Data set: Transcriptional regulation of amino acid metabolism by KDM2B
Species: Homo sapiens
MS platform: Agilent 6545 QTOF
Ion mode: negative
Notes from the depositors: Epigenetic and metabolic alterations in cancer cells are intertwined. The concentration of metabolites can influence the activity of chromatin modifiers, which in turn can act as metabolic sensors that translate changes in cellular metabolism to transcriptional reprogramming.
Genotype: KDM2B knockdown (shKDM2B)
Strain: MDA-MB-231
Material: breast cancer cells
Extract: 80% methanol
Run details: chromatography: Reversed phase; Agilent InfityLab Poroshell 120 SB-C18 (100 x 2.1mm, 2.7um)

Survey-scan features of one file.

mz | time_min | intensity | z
499.0211 | 17.67 | 3.7e4 | -
522.2840 | 17.69 | 8.0e4 | 1
207.0175 | 17.69 | 7.6e4 | -
411.2431 | 17.69 | 4.8e4 | -
283.0005 | 17.69 | 4.0e4 | -
471.0083 | 17.70 | 3.8e4 | -
495.3184 | 17.70 | 4.9e4 | -
303.0559 | 17.70 | 4.9e4 | -
110.9839 | 17.70 | 3.9e4 | -
137.0050 | 17.71 | 4.6e4 | -
417.0005 | 17.71 | 4.0e4 | -
201.0220 | 17.71 | 3.8e4 | -
445.0125 | 17.74 | 3.6e4 | -
566.3458 | 17.74 | 3.1e5 | 1
331.0463 | 17.74 | 4.3e4 | -
403.0018 | 17.74 | 3.8e4 | -
111.0185 | 17.74 | 3.5e4 | -
341.2703 | 17.76 | 9.8e4 | 1
467.0147 | 17.76 | 4.1e4 | -
197.8070 | 17.77 | 1.8e5 | -
199.8044 | 17.77 | 9.6e4 | -
170.8698 | 17.77 | 3.8e4 | -
411.0085 | 17.77 | 3.8e4 | -
445.0315 | 17.77 | 3.5e4 | -
449.0061 | 17.78 | 4.4e4 | -
313.2382 | 17.78 | 4.3e4 | -
417.0169 | 17.78 | 4.2e4 | -
436.2833 | 17.80 | 1.3e5 | 1
180.8988 | 17.80 | 8.8e4 | -
553.4953 | 17.80 | 5.6e4 | -
565.0115 | 17.80 | 3.8e4 | -
180.9721 | 17.81 | 8.3e4 | -
303.0077 | 17.82 | 4.6e4 | -
435.2112 | 17.83 | 1.6e5 | -
419.3011 | 17.83 | 6.0e4 | 1
597.3050 | 17.83 | 5.3e4 | 1
253.0102 | 17.85 | 4.3e4 | -
160.8408 | 17.86 | 3.2e5 | 1
195.8100 | 17.86 | 1.5e5 | -
435.0076 | 17.86 | 4.2e4 | -
451.0381 | 17.86 | 5.3e4 | -
531.0281 | 17.86 | 3.5e4 | -
303.0558 | 17.88 | 4.1e4 | -
307.1947 | 17.89 | 4.2e4 | -
429.0363 | 17.91 | 4.4e4 | -
343.2493 | 17.91 | 4.3e4 | -
161.0232 | 17.92 | 4.4e4 | -
283.0215 | 17.93 | 3.7e4 | -
337.2052 | 17.94 | 3.2e5 | 1
438.2999 | 17.94 | 4.1e4 | -
349.2053 | 17.94 | 3.6e4 | -
538.3855 | 17.96 | 4.4e4 | -
529.0313 | 17.96 | 3.6e4 | -
417.3416 | 17.98 | 1.4e5 | -
525.3574 | 17.98 | 7.2e4 | -
615.4264 | 17.98 | 4.8e4 | -
479.0333 | 17.98 | 3.6e4 | -
495.0284 | 17.99 | 4.0e4 | -
462.2989 | 17.99 | 3.9e4 | -
363.0082 | 18.00 | 3.6e4 | -
459.3788 | 18.00 | 4.6e4 | -
509.3340 | 18.00 | 3.8e4 | 1
451.0029 | 18.02 | 4.6e4 | -
269.2124 | 18.02 | 4.2e4 | -
391.2525 | 18.03 | 1.1e5 | -
385.3147 | 18.03 | 1.0e5 | 1
367.2646 | 18.03 | 7.7e4 | 1
381.3372 | 18.03 | 3.8e4 | -
399.2756 | 18.04 | 2.2e5 | 1
489.3627 | 18.04 | 1.4e5 | 1
463.0225 | 18.04 | 4.6e4 | -
164.8350 | 18.05 | 1.1e5 | -
180.8988 | 18.05 | 8.2e4 | -
403.0020 | 18.05 | 3.9e4 | -
539.3719 | 18.05 | 3.6e4 | -
458.3756 | 18.06 | 3.3e5 | -
102.9553 | 18.06 | 1.3e5 | -
223.8484 | 18.06 | 4.7e4 | -
200.9972 | 18.06 | 4.3e4 | -
137.0050 | 18.06 | 4.3e4 | -
418.3444 | 18.06 | 4.3e4 | -
285.2437 | 18.07 | 2.2e5 | 1
341.2704 | 18.07 | 4.8e4 | -
401.3096 | 18.09 | 5.9e4 | -
415.0212 | 18.09 | 5.8e4 | -
363.0281 | 18.10 | 4.3e4 | -
614.4301 | 18.12 | 5.8e4 | -
447.0273 | 18.13 | 5.5e4 | -
357.2648 | 18.13 | 4.8e4 | -
627.3786 | 18.13 | 4.6e4 | -
597.3053 | 18.13 | 4.4e4 | -
355.2859 | 18.14 | 5.5e4 | -
383.0150 | 18.17 | 8.1e4 | -
180.8988 | 18.17 | 7.1e4 | -
417.0005 | 18.17 | 4.5e4 | -
443.0155 | 18.17 | 4.2e4 | -
411.0090 | 18.17 | 3.9e4 | -
419.0326 | 18.18 | 5.9e4 | -
303.0077 | 18.18 | 4.5e4 | -
479.0332 | 18.18 | 4.0e4 | -
